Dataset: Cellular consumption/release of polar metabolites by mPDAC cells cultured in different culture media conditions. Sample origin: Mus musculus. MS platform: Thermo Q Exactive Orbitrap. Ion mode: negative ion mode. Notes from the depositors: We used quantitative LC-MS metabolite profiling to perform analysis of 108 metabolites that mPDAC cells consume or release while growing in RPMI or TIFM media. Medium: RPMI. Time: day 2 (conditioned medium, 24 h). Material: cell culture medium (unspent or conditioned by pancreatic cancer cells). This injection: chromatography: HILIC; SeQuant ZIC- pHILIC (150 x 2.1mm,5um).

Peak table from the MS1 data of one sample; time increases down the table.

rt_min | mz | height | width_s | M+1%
12.77 | 294.399 | 2.9e4 | 29 | -
12.77 | 159.573 | 2.6e4 | 24 | -
12.77 | 190.951 | 1.9e4 | 8 | -
12.79 | 87.009 | 1.7e5 | 8 | -
12.79 | 638.040 | 4.2e4 | 15 | -
12.79 | 195.035 | 3.9e4 | 14 | -
12.79 | 350.361 | 2.7e4 | 48 | -
12.79 | 138.005 | 2.5e4 | 24 | -
12.79 | 168.751 | 2.5e4 | 17 | -
12.79 | 303.013 | 2.4e4 | 11 | -
12.79 | 336.871 | 2.4e4 | 13 | -
12.79 | 74.994 | 2.4e4 | 17 | -
12.79 | 119.313 | 2.3e4 | 18 | -
12.79 | 109.794 | 2.1e4 | 16 | -
12.79 | 216.294 | 2.0e4 | 24 | -
12.79 | 166.999 | 2.0e4 | 11 | -
12.79 | 165.602 | 1.9e4 | 31 | -
12.81 | 185.274 | 4.5e4 | 11 | -
12.81 | 152.048 | 3.4e4 | 10 | -
12.81 | 753.666 | 3.1e4 | 19 | -
12.81 | 586.764 | 2.5e4 | 23 | -
12.81 | 436.949 | 2.4e4 | 27 | -
12.81 | 256.238 | 2.4e4 | 58 | -
12.81 | 395.752 | 2.4e4 | 12 | -
12.81 | 256.744 | 2.4e4 | 132 | -
12.81 | 237.872 | 2.3e4 | 19 | -
12.81 | 211.733 | 2.2e4 | 42 | -
12.81 | 94.773 | 2.2e4 | 13 | -
12.81 | 152.924 | 2.2e4 | 11 | -
12.81 | 77.970 | 2.0e4 | 32 | -
12.81 | 138.008 | 1.9e4 | 12 | -
12.81 | 89.206 | 1.9e4 | 51 | -
12.81 | 245.161 | 1.9e4 | 36 | -
12.81 | 77.850 | 1.9e4 | 11 | -
12.83 | 85.030 | 1.1e5 | 8 | -
12.83 | 865.185 | 3.3e4 | 12 | -
12.83 | 423.940 | 2.9e4 | 27 | -
12.83 | 159.456 | 2.9e4 | 37 | -
12.83 | 159.575 | 2.7e4 | 8 | -
12.83 | 250.851 | 2.4e4 | 25 | -
12.83 | 232.615 | 2.3e4 | 16 | -
12.83 | 98.807 | 2.3e4 | 6 | -
12.83 | 384.525 | 2.3e4 | 20 | -
12.83 | 92.471 | 2.2e4 | 116 | -
12.83 | 316.035 | 2.1e4 | 6 | -
12.83 | 300.012 | 2.1e4 | 8 | -
12.83 | 102.876 | 2.1e4 | 24 | -
12.83 | 98.808 | 2.0e4 | 13 | -
12.83 | 221.007 | 1.9e4 | 56 | -
12.85 | 194.050 | 7.4e4 | 13 | -
12.85 | 159.515 | 5.4e4 | 18 | -
12.85 | 191.035 | 5.4e4 | 13 | -
12.85 | 553.816 | 3.8e4 | 5 | -
12.85 | 89.043 | 3.6e4 | 17 | -
12.85 | 523.372 | 2.9e4 | 25 | -
12.85 | 125.902 | 2.7e4 | 13 | -
12.85 | 469.730 | 2.4e4 | 10 | -
12.85 | 146.693 | 2.0e4 | 17 | -
12.87 | 175.026 | 5.2e4 | 11 | -
12.87 | 214.065 | 4.3e4 | 10 | -
12.87 | 172.972 | 3.7e4 | 57 | -
12.89 | 211.057 | 1.3e5 | 11 | -
12.89 | 147.031 | 7.0e4 | 128 | -
12.91 | 159.518 | 3.9e4 | 12 | -
12.91 | 638.063 | 3.4e4 | 14 | -
12.91 | 275.938 | 2.3e4 | 94 | -
12.91 | 216.930 | 2.2e4 | 6 | -
12.93 | 172.951 | 4.9e4 | 6 | -
12.95 | 138.021 | 2.6e4 | 23 | -
12.95 | 477.085 | 1.9e4 | 29 | -
12.97 | 285.157 | 4.4e4 | 16 | -
12.97 | 227.072 | 3.8e4 | 24 | -
12.97 | 277.042 | 2.4e4 | 18 | -
12.99 | 310.067 | 9.0e4 | 18 | -
12.99 | 251.043 | 2.6e4 | 18 | -
12.99 | 83.037 | 2.2e4 | 25 | -
12.99 | 187.063 | 2.0e4 | 7 | -
12.99 | 210.903 | 1.9e4 | 10 | -
13.01 | 172.966 | 5.1e4 | 25 | -
13.01 | 343.014 | 2.3e4 | 12 | -
13.03 | 171.076 | 4.8e4 | 20 | -
13.03 | 135.097 | 2.4e4 | 11 | -
13.03 | 290.173 | 2.1e4 | 8 | -
13.05 | 172.951 | 6.3e4 | 16 | -
13.05 | 306.050 | 5.9e4 | 14 | -
13.05 | 154.063 | 3.7e4 | 14 | -
13.05 | 334.102 | 2.3e4 | 56 | -
13.05 | 115.922 | 2.1e4 | 18 | -
13.07 | 94.978 | 9.0e4 | 14 | -
13.07 | 307.047 | 3.9e4 | 19 | -
13.07 | 136.938 | 3.1e4 | 14 | -
13.07 | 132.081 | 2.0e4 | 17 | -
13.11 | 383.028 | 6.1e4 | 18 | -
13.11 | 114.021 | 2.1e4 | 81 | -
13.11 | 159.458 | 2.0e4 | 14 | -
13.13 | 115.005 | 5.2e4 | 39 | -
13.13 | 215.067 | 2.9e4 | 16 | -
13.13 | 315.930 | 2.1e4 | 34 | -
13.15 | 137.992 | 4.4e4 | 79 | -
13.15 | 237.952 | 3.9e4 | 28 | -
